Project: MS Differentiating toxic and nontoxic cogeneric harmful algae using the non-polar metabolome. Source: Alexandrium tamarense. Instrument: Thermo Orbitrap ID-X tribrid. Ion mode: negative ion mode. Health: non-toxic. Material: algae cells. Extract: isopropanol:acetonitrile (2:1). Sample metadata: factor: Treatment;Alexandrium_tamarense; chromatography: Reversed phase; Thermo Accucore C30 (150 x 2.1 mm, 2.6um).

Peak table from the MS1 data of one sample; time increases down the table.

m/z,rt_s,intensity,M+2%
1882.166,457,9.1e4,84
1602.123,457,8.4e4,-
1503.160,457,9.8e4,51
1716.170,458,8.9e4,63
1435.993,459,3.9e5,56
1808.150,461,8.4e4,96
1616.116,462,4.5e5,52
1413.975,463,1.8e5,45
1207.754,463,1.5e5,46
1695.040,463,4.0e5,92
995.735,465,1.3e5,-
257.052,465,1.2e5,-
1313.943,467,9.9e4,41
1448.004,467,8.4e4,-
1542.101,468,4.1e5,52
1516.086,468,2.5e5,48
1479.150,468,9.8e4,63
1621.024,469,3.9e5,79
1595.008,469,2.3e5,60
351.008,469,8.5e4,-
1531.192,471,1.1e5,55
485.005,471,8.7e4,-
1630.153,472,3.1e5,56
452.923,472,1.5e5,-
384.935,472,1.6e5,-
978.465,472,8.5e4,-
1556.117,472,8.2e4,-
1703.076,473,1.8e5,83
351.008,473,8.3e4,-
401.005,476,8.5e4,-
1545.208,477,1.2e5,38
1644.170,477,2.7e5,65
747.609,477,2.3e5,-
257.052,477,1.4e5,-
748.616,478,1.8e5,-
351.008,480,9.5e4,-
1687.080,481,1.7e5,97
158.975,482,1.7e5,-
1456.029,483,8.7e4,-
1886.159,484,1.1e5,43
194.989,484,8.5e4,-
520.911,486,1.3e5,-
452.923,487,2.8e5,-
588.897,487,1.1e5,-
306.919,487,8.2e4,-
401.005,488,9.3e4,-
351.008,489,8.7e4,-
174.956,489,1.2e5,-
1582.084,492,8.9e4,81
384.935,493,3.3e5,-
452.923,493,3.1e5,-
520.911,493,1.4e5,-
1671.050,493,9.3e4,87
437.043,495,1.0e5,-
341.004,496,2.0e5,-
419.032,496,1.3e5,-
326.988,496,1.0e5,-
194.989,496,8.4e4,-
180.973,497,3.4e5,-
405.071,497,1.2e5,-
345.104,497,3.4e5,-
479.091,497,1.6e5,-
337.029,497,1.1e5,-
923.735,497,9.3e4,-
257.052,498,2.1e5,-
401.005,498,8.3e4,-
376.985,499,9.6e4,-
368.999,501,9.3e4,-
226.995,502,1.1e5,-
355.019,503,1.7e5,-
387.026,503,1.2e5,-
578.868,503,9.5e4,-
351.008,503,8.9e4,-
236.996,503,8.3e4,-
308.998,503,1.4e5,-
588.897,504,2.1e5,-
241.011,504,1.0e5,-
467.014,504,1.0e5,-
656.885,504,1.2e5,-
242.987,504,1.1e5,-
295.001,504,8.6e4,-
247.000,505,9.0e4,-
520.911,506,2.9e5,-
276.992,507,1.2e5,-
383.014,508,8.2e4,-
479.091,508,1.2e5,-
1610.115,509,1.0e5,83
943.761,511,4.9e5,24
597.017,511,9.6e4,-
397.889,512,1.2e5,-
273.017,512,1.0e5,-
401.005,512,8.8e4,-
351.008,512,8.3e4,-
368.999,516,8.8e4,-
286.993,516,8.6e4,-
173.435,516,8.2e4,-
1624.132,516,1.2e5,83
683.032,516,8.8e4,-
180.989,517,1.0e5,-
358.994,517,1.4e5,-
218.989,517,1.1e5,-
447.008,517,1.0e5,-
555.007,517,8.6e4,-
351.008,519,9.3e4,-
715.039,521,8.9e4,-
1034.527,523,1.3e5,-
651.026,524,9.4e4,-
656.885,525,1.5e5,-
724.872,525,8.9e4,-
588.897,526,3.1e5,-
417.017,526,1.0e5,-
384.935,528,4.9e5,-
306.919,528,1.4e5,-
510.882,528,1.8e5,-
578.868,529,1.4e5,-
646.856,529,1.1e5,-
714.843,530,8.2e4,-
408.992,531,9.4e4,-
351.008,531,8.3e4,-
401.005,531,8.6e4,-
244.986,531,8.2e4,-
218.989,532,9.5e4,-
356.998,533,8.6e4,-
351.008,535,9.0e4,-
316.948,536,5.1e5,-
374.906,536,1.5e5,-
238.932,536,9.7e4,-
194.989,536,8.4e4,-
520.911,539,4.0e5,-
510.882,539,2.0e5,-
588.897,541,3.4e5,-
656.885,541,2.3e5,-
646.856,541,1.3e5,-
403.001,541,8.9e4,-
599.013,541,8.5e4,-
549.018,541,8.5e4,-
578.868,541,1.6e5,-
724.872,542,1.2e5,-
693.036,542,9.8e4,-
351.008,543,8.7e4,-
186.999,543,8.6e4,-
300.992,543,1.1e5,-
792.860,543,8.7e4,-
527.016,543,8.3e4,-
262.995,543,8.2e4,-
473.005,544,1.3e5,-
547.022,544,1.1e5,-
320.998,545,9.1e4,-
440.998,546,1.0e5,-
370.994,546,9.2e4,-
405.017,546,1.8e5,-
714.844,546,9.8e4,-
373.010,547,2.1e5,-
248.996,547,8.2e4,-
442.894,547,2.0e5,-
444.891,547,8.3e4,-
368.999,548,1.1e5,-
551.034,549,1.1e5,-
218.989,549,9.6e4,-
449.023,549,9.3e4,-
401.005,550,9.0e4,-
1062.558,550,1.1e5,-
523.002,552,8.4e4,-
158.975,554,2.4e5,-
353.004,556,1.1e5,-
335.013,556,8.9e4,-
351.008,560,8.4e4,-
487.020,562,1.7e5,-
415.001,562,8.4e4,-
505.011,564,1.4e5,-
565.011,564,9.4e4,-
204.989,565,1.3e5,-
569.022,565,1.2e5,-
218.989,565,1.1e5,-
447.028,565,1.1e5,-
547.059,565,8.5e4,-
391.001,565,1.7e5,-
619.020,565,1.0e5,-
401.005,565,9.9e4,-
418.996,565,9.5e4,-
697.048,565,9.5e4,-
611.033,566,8.7e4,-
382.995,566,8.5e4,-
437.023,566,1.5e5,-
192.989,567,1.7e5,-
537.018,567,1.3e5,-
581.023,567,1.1e5,-
254.987,567,9.2e4,-
483.009,567,9.9e4,-
435.007,567,9.9e4,-
529.031,567,9.4e4,-
385.010,567,8.9e4,-
383.014,567,8.3e4,-
423.007,568,1.6e5,-
465.018,568,1.2e5,-
579.027,568,1.1e5,-
433.012,568,1.1e5,-
351.008,568,1.1e5,-
305.023,568,9.0e4,-
220.984,568,8.7e4,-
